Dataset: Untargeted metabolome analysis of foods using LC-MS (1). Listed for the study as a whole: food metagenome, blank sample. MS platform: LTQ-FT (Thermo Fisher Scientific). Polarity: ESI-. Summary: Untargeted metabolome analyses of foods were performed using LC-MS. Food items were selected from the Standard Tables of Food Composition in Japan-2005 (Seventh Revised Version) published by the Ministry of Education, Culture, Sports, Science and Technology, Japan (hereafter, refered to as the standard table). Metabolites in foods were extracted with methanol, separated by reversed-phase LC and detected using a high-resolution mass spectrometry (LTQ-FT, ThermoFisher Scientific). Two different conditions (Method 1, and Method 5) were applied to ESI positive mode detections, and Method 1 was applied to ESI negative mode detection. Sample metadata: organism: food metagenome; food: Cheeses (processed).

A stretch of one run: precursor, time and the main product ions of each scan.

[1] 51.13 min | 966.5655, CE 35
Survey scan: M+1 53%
m/z|Int. (%)
773.5909|14
791.4985|16
922.5847|100
948.6621|3

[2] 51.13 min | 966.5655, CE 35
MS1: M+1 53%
m/z|Int. (%)
773.5452|13
774.5280|6
791.5067|16
792.6371|7
922.5977|100
923.5753|50
948.6469|2

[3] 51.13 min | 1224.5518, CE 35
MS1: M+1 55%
m/z|Int. (%)
918.5677|3
1033.5510|4
1050.6466|9
1120.4792|5
1144.5104|26
1206.4968|100

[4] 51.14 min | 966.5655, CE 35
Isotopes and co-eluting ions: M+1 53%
m/z|Int. (%)
773.5632|3
774.5607|12
775.5723|3
791.5775|3
792.5210|13
793.6192|3
923.5551|100
924.5963|32
949.5355|2

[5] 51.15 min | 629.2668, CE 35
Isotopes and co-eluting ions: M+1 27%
m/z|Int. (%)
196.0782|6
239.1480|3
240.0799|3
241.2251|21
352.2550|10
370.2458|21
414.2900|6
567.3682|11
583.3565|11
585.3453|100
593.4003|14
611.3404|48

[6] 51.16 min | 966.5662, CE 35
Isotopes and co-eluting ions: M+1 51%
m/z|Int. (%)
773.5391|15
791.5925|15
922.5781|100
948.6924|3

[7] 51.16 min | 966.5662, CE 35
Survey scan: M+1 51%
m/z|Int. (%)
773.5544|14
774.5231|8
791.4984|17
792.5097|7
922.5718|100
923.5965|56
948.5371|3

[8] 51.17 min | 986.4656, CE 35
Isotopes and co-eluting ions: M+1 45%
m/z|Int. (%)
812.5082|8
882.5430|11
883.6112|3
906.5052|38
907.4996|13
924.5145|3
968.4253|100
969.4381|28

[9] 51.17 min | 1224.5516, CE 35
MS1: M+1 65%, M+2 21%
m/z|Int. (%)
1016.3721|3
1033.5742|3
1050.4318|15
1120.4124|7
1144.4019|36
1162.6439|3
1179.6615|3
1188.5342|4
1193.4569|2
1194.3452|2
1205.9739|19
1206.5972|100

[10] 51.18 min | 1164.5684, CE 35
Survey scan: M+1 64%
m/z|Int. (%)
374.2922|3
489.4019|4
674.4192|3
733.4597|10
770.5389|2
771.4758|2
788.5195|7
789.4814|3
804.3435|2
822.2661|2
903.5868|4
918.2621|2
921.5446|6
955.4385|6
982.5699|5
999.4529|18
1050.6188|17
1102.6270|2
1112.6222|5
1119.5469|2
1129.9802|28
1130.6244|71
1141.7913|7
1146.5363|82
1147.6433|100

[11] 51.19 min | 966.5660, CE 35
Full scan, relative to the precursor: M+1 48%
m/z|Int. (%)
773.5336|17
791.4735|19
922.5766|100
948.5272|3

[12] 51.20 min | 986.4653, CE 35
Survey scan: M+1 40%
m/z|Int. (%)
812.5168|7
813.5901|2
882.5029|11
883.5991|3
906.4935|35
907.4684|11
924.4989|4
968.4309|100
969.3936|30

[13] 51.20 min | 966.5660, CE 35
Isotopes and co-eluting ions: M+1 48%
m/z|Int. (%)
669.4662|2
773.5380|14
774.5883|10
791.5062|17
792.5447|9
922.5953|100
923.5530|72
948.5953|3

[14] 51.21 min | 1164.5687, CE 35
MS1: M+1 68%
m/z|Int. (%)
374.3306|5
489.4067|7
674.3964|2
733.4410|9
770.4778|3
771.4235|3
788.5833|8
789.4512|3
921.5244|4
938.6252|3
955.5358|4
982.6747|3
999.0033|2
999.6080|13
1050.6086|12
1102.5868|2
1112.5084|7
1129.4219|11
1130.5143|100
1141.6445|3
1142.4611|2
1146.0385|9
1146.7581|78
1147.5902|92

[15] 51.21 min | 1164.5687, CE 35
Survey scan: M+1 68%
m/z|Int. (%)
374.2597|3
489.3073|3
733.4913|4
770.4385|3
771.4713|3
788.4556|4
789.4698|6
921.4148|5
955.5079|3
956.6277|3
982.4536|3
999.4366|16
1000.4150|9
1050.5889|14
1051.5662|5
1112.3601|5
1113.5293|3
1120.9558|12
1130.0138|20
1130.6458|57
1131.5940|38
1142.6193|11
1143.2205|8
1146.5564|46
1147.5613|100
1148.5859|41

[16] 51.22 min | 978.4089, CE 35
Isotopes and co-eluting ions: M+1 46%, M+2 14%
m/z|Int. (%)
696.6588|2
715.5070|14
733.4509|3
734.3650|2
898.5176|61
960.2740|100

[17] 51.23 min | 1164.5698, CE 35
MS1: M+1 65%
m/z|Int. (%)
374.2557|3
489.3516|5
674.3564|4
733.5137|6
770.5116|2
788.4779|8
789.4337|3
804.5266|3
921.3167|2
938.6089|2
955.4631|6
982.4910|3
999.4692|18
1050.6061|14
1112.5850|8
1129.2842|10
1130.5366|76
1141.7585|2
1146.5364|67
1147.5737|100

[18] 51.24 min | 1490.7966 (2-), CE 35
m/z|Int. (%)
1446.7474|43
1468.6738|100
1469.2968|3

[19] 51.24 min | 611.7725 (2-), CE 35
m/z|Int. (%)
507.8546|2
516.3889|5
562.9908|3
571.9274|100
593.9793|11

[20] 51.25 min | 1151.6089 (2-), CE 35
m/z|Int. (%)
478.5083|9
622.5961|11
721.5237|14
733.3723|14
734.3700|7
739.1397|19
794.4352|7
803.4282|9
884.2179|7
885.3268|8
887.8163|10
920.5812|12
1002.4780|7
1022.8510|7
1038.3821|28
1051.3604|20
1089.4751|8
1107.7124|23
1116.5137|15
1122.8955|6
1133.4662|100
1134.3763|14
1245.8103|6
1931.8934|17
1975.5974|18
1983.5753|67

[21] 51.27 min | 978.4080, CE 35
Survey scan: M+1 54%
m/z|Int. (%)
715.4099|12
716.4146|4
733.5065|4
880.3854|2
898.4561|47
956.0818|2
960.2847|100

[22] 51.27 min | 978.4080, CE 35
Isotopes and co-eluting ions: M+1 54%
m/z|Int. (%)
715.3858|2
716.3779|10
734.5938|3
805.6241|2
898.4016|16
899.4052|52
943.4092|4
960.4372|56
961.4467|100

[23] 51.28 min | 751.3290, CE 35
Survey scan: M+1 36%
m/z|Int. (%)
311.2621|2
362.2993|2
438.3618|3
509.3240|29
511.3414|3
622.2782|3
689.4110|4
733.3591|100

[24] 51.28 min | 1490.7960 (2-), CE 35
m/z|Int. (%)
1446.6995|40
1468.6683|100

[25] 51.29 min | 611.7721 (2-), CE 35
m/z|Int. (%)
507.8121|3
516.3749|4
563.1114|3
571.9880|100
593.8696|6
594.4708|3
602.8602|2

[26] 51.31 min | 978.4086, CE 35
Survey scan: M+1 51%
m/z|Int. (%)
715.4326|4
898.4142|50
960.4314|100

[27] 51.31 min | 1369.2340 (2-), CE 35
m/z|Int. (%)
1325.2161|28
1347.1342|100

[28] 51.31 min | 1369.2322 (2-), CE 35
m/z|Int. (%)
1325.5096|30
1346.7883|2
1347.4620|100

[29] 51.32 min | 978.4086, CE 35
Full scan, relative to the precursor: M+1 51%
m/z|Int. (%)
716.4114|7
734.3835|5
803.4150|3
898.4437|32
899.4611|47
942.3638|2
943.4521|3
960.3896|73
961.3635|100

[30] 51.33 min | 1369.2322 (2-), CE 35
m/z|Int. (%)
1325.1538|32
1347.2173|100
1906.8375|16
1995.4330|89
